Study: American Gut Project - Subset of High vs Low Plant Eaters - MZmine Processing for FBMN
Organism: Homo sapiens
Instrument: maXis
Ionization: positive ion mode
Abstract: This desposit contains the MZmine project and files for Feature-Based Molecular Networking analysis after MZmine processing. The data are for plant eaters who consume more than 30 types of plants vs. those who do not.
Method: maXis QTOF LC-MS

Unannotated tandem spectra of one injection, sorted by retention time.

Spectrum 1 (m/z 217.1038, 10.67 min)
-----
89.9638 : 13%;
112.9650 : 9%;
118.9462 : 13%;
119.0876 : 12%;
146.0141 : 9%;
153.9491 : 16%;
154.9847 : 11%;
169.9500 : 12%;
193.8912 : 5%;
193.9845 : 10%;
194.9964 : 11%;
196.9782 : 8%;
203.9340 : 17%;
213.9530 : 10%;
217.1047 : 100%
-----

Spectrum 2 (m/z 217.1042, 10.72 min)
-----
115.9798 : 18%;
130.9766 : 9%;
131.9855 : 10%;
133.9265 : 11%;
147.9787 : 15%;
148.9916 : 15%;
153.9582 : 15%;
159.0982 : 17%;
162.8793 : 20%;
162.9290 : 16%;
166.9426 : 16%;
169.9449 : 10%;
175.9763 : 25%;
180.8881 : 8%;
181.1227 : 19%;
192.0079 : 5%;
195.0059 : 17%;
213.9205 : 18%;
217.1069 : 100%
-----

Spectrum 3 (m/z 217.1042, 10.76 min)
-----
113.9895 : 6%;
117.9357 : 7%;
123.9505 : 13%;
126.9556 : 7%;
130.9971 : 7%;
133.9275 : 8%;
141.9556 : 3%;
152.9942 : 9%;
163.0749 : 8%;
192.9583 : 6%;
193.0029 : 10%;
193.9861 : 11%;
194.9707 : 7%;
194.9909 : 4%;
196.8746 : 12%;
199.0023 : 11%;
217.1058 : 100%
-----

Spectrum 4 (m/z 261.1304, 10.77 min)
-----
129.0529 : 29%;
155.1442 : 18%;
168.9212 : 28%;
188.9301 : 18%;
199.1612 : 15%;
208.8901 : 34%;
213.9807 : 11%;
218.9888 : 13%;
224.9207 : 13%;
237.9064 : 17%;
237.9468 : 26%;
237.9772 : 11%;
238.9420 : 12%;
261.1297 : 100%
-----

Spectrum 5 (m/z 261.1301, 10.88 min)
-----
105.0690 : 11%;
111.8911 : 7%;
132.9011 : 10%;
175.1160 : 12%;
189.9323 : 9%;
199.1691 : 7%;
233.1182 : 12%;
234.1456 : 6%;
235.9468 : 6%;
236.9838 : 16%;
238.9458 : 5%;
245.9263 : 16%;
257.9714 : 12%;
261.1312 : 100%
-----

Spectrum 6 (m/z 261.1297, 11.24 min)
-----
129.9019 : 13%;
131.9699 : 7%;
149.9864 : 9%;
207.8806 : 14%;
209.0186 : 17%;
214.9181 : 11%;
236.8824 : 13%;
243.9231 : 11%;
258.9166 : 10%;
261.1317 : 100%
-----

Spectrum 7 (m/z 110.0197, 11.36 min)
-----
77.9997 : 14%;
86.0052 : 30%;
87.0040 : 100%;
91.9681 : 13%;
96.0098 : 15%;
97.0004 : 15%;
99.0139 : 14%;
105.0160 : 26%
-----

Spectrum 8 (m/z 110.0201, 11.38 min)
-----
77.9994 : 14%;
87.0043 : 90%;
96.0094 : 100%;
99.0142 : 12%
-----

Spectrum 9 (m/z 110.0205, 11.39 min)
-----
81.9368 : 11%;
87.0043 : 100%;
95.0120 : 21%;
96.0116 : 90%;
99.9484 : 11%;
101.9431 : 5%;
104.0090 : 15%;
104.0817 : 6%;
105.0142 : 35%
-----

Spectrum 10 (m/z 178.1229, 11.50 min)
-----
89.0605 : 11%;
91.0566 : 9%;
114.9717 : 17%;
119.0427 : 9%;
125.9598 : 14%;
134.0637 : 11%;
146.9638 : 16%;
157.0957 : 21%;
158.9574 : 11%;
160.9503 : 18%;
178.1215 : 100%
-----

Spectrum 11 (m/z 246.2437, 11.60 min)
-----
85.1042 : 14%;
106.0843 : 16%;
218.9461 : 8%;
228.1849 : 5%;
228.2330 : 32%;
246.2405 : 100%
-----

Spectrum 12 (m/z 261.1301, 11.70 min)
-----
81.0691 : 8%;
107.0714 : 11%;
161.0920 : 7%;
199.1696 : 6%;
208.9279 : 9%;
219.1131 : 5%;
225.1378 : 6%;
227.2043 : 5%;
248.9939 : 7%;
261.1313 : 100%
-----

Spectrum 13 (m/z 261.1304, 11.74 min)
-----
81.0711 : 8%;
83.9257 : 7%;
84.0907 : 4%;
142.0738 : 9%;
217.1205 : 11%;
244.0213 : 5%;
259.1153 : 11%;
259.2863 : 5%;
261.1279 : 100%
-----

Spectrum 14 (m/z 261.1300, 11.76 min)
-----
85.1017 : 10%;
125.0940 : 7%;
135.1168 : 11%;
238.9445 : 6%;
248.8211 : 10%;
254.8898 : 8%;
261.1298 : 100%
-----

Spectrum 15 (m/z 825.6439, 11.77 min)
-----
83.0483 : 1%;
107.0844 : 1%;
122.1029 : 1%;
128.1457 : 1%;
144.0016 : 1%;
144.1565 : 1%;
145.1041 : 1%;
165.0868 : 1%;
168.0610 : 1%;
184.1389 : 1%;
264.2629 : 1%;
265.2226 : 1%;
283.2615 : 8%;
284.2666 : 6%;
307.2877 : 1%;
309.2749 : 1%;
312.2917 : 1%;
413.3183 : 1%;
421.3763 : 1%;
485.1675 : 1%;
485.2990 : 1%;
569.4205 : 1%;
668.6403 : 1%;
788.5911 : 1%;
822.0537 : 1%;
822.6975 : 2%;
823.6965 : 2%;
825.6417 : 100%
-----

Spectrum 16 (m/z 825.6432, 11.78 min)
-----
81.0686 : 1%;
86.0964 : 1%;
93.0731 : 1%;
95.0865 : 1%;
109.0242 : 1%;
129.0725 : 1%;
133.1048 : 2%;
219.8717 : 1%;
225.1675 : 1%;
255.2362 : 4%;
256.2323 : 2%;
283.2610 : 9%;
283.7022 : 1%;
284.2698 : 10%;
285.2731 : 5%;
286.2732 : 2%;
312.3001 : 1%;
416.3452 : 2%;
569.4135 : 1%;
601.3543 : 1%;
811.2358 : 1%;
819.4428 : 1%;
821.5499 : 1%;
821.6805 : 6%;
822.7025 : 1%;
823.4245 : 2%;
823.5361 : 1%;
825.6422 : 100%
-----

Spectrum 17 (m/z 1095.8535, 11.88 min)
-----
89.0593 : 1%;
283.2626 : 100%;
284.2669 : 18%;
285.2684 : 2%;
311.2936 : 89%;
312.2971 : 25%;
313.2989 : 4%;
355.3161 : 1%;
389.3277 : 1%;
415.3444 : 3%;
443.3723 : 2%;
444.3754 : 1%;
459.3755 : 1%;
1095.8510 : 2%
-----

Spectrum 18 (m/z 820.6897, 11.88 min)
-----
85.0624 : 1%;
85.0997 : 1%;
86.0930 : 1%;
91.0516 : 1%;
107.0894 : 1%;
117.0896 : 1%;
139.0728 : 1%;
184.0758 : 3%;
233.1738 : 2%;
236.1314 : 2%;
255.2303 : 10%;
283.2635 : 100%;
284.2685 : 20%;
311.2971 : 14%;
312.2918 : 1%;
358.2621 : 1%;
358.8064 : 1%;
389.3551 : 1%;
398.1037 : 1%;
459.3616 : 1%;
461.9258 : 1%;
472.9171 : 1%;
516.4852 : 1%;
617.8499 : 1%;
816.5633 : 1%;
817.5423 : 1%;
818.5391 : 1%;
820.6878 : 26%
-----

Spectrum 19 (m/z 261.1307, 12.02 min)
-----
81.0698 : 5%;
132.9549 : 6%;
155.0571 : 7%;
198.1059 : 5%;
203.1781 : 10%;
259.1109 : 15%;
261.1319 : 100%
-----

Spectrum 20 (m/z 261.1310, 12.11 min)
-----
86.0961 : 10%;
97.1028 : 7%;
133.1022 : 8%;
177.0264 : 9%;
186.0775 : 4%;
186.1389 : 10%;
198.1842 : 7%;
200.1973 : 3%;
259.1079 : 8%;
261.1296 : 100%
-----

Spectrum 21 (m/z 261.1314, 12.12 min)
-----
95.0909 : 12%;
115.9600 : 10%;
136.0522 : 11%;
161.1301 : 8%;
175.1145 : 8%;
238.9173 : 7%;
243.1263 : 7%;
244.0828 : 5%;
245.1715 : 8%;
259.2810 : 9%;
261.1310 : 100%
-----

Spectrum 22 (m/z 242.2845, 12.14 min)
-----
85.1038 : 6%;
147.1145 : 10%;
202.2199 : 6%;
226.1829 : 8%;
242.2860 : 100%
-----

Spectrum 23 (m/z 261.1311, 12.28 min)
-----
155.8571 : 7%;
158.9099 : 7%;
199.1632 : 10%;
226.2571 : 11%;
236.8786 : 11%;
261.1324 : 100%
-----

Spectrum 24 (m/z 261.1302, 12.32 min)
-----
147.0760 : 8%;
161.0665 : 8%;
179.1042 : 10%;
261.1316 : 100%
-----

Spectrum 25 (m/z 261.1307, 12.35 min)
-----
186.8907 : 12%;
238.8822 : 7%;
259.1129 : 5%;
261.1308 : 100%
-----

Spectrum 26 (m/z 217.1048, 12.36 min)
-----
87.0469 : 8%;
176.1106 : 11%;
184.1105 : 4%;
217.1051 : 100%
-----

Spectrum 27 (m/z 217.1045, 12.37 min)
-----
123.0556 : 7%;
147.1138 : 11%;
157.9680 : 5%;
217.1027 : 100%
-----

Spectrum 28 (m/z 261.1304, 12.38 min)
-----
97.0872 : 8%;
138.1006 : 4%;
164.9006 : 4%;
185.0910 : 5%;
236.8782 : 4%;
241.2684 : 4%;
249.8999 : 4%;
249.9120 : 5%;
255.8910 : 4%;
261.1318 : 100%
-----

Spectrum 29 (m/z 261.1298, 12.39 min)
-----
112.1108 : 9%;
190.8752 : 8%;
229.1434 : 7%;
231.9036 : 8%;
250.9008 : 10%;
255.8754 : 6%;
259.1183 : 10%;
261.1297 : 100%
-----

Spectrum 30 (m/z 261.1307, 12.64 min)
-----
122.0832 : 12%;
123.1187 : 10%;
168.9203 : 9%;
194.8964 : 9%;
208.8979 : 7%;
226.8902 : 7%;
243.8878 : 9%;
261.1322 : 100%
-----
